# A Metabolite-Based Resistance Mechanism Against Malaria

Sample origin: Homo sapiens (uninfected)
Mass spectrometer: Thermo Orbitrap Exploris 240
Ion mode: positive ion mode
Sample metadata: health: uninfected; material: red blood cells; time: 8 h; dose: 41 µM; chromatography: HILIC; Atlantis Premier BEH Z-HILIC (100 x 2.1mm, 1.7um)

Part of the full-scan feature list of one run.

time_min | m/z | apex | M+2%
7.70 | 649.696 | 6.7e4 | -
7.70 | 534.699 | 5.9e4 | -
7.70 | 752.633 | 5.6e4 | -
7.70 | 796.113 | 5.3e4 | -
7.70 | 380.802 | 5.0e4 | -
7.70 | 292.830 | 5.0e4 | -
7.72 | 60.304 | 4.7e5 | -
7.72 | 210.882 | 4.0e5 | -
7.72 | 798.610 | 3.9e5 | 23
7.72 | 442.795 | 2.0e5 | -
7.72 | 836.593 | 2.0e5 | -
7.72 | 60.526 | 1.9e5 | -
7.72 | 69.633 | 1.7e5 | -
7.72 | 797.614 | 1.6e5 | -
7.72 | 881.574 | 1.5e5 | -
7.72 | 282.815 | 1.5e5 | -
7.72 | 292.834 | 1.3e5 | -
7.72 | 72.712 | 1.3e5 | -
7.72 | 753.632 | 1.1e5 | -
7.72 | 754.631 | 1.1e5 | -
7.72 | 448.740 | 9.6e4 | -
7.72 | 69.855 | 8.5e4 | -
7.72 | 532.701 | 7.0e4 | -
7.72 | 78.962 | 6.5e4 | -
7.72 | 618.660 | 5.8e4 | -
7.72 | 438.777 | 4.8e4 | -
7.72 | 778.640 | 4.6e4 | -
7.72 | 79.184 | 4.5e4 | -
7.73 | 378.804 | 5.3e5 | -
7.73 | 126.920 | 2.6e5 | -
7.73 | 837.593 | 1.8e5 | -
7.73 | 166.950 | 6.7e4 | -
7.73 | 839.094 | 6.4e4 | -
7.73 | 838.094 | 6.4e4 | -
7.73 | 72.711 | 4.2e4 | -
7.78 | 360.832 | 5.4e4 | -
7.81 | 156.042 | 1.5e5 | -
7.81 | 279.110 | 5.2e4 | -
7.83 | 277.104 | 4.7e5 | -
7.83 | 132.102 | 4.7e5 | -
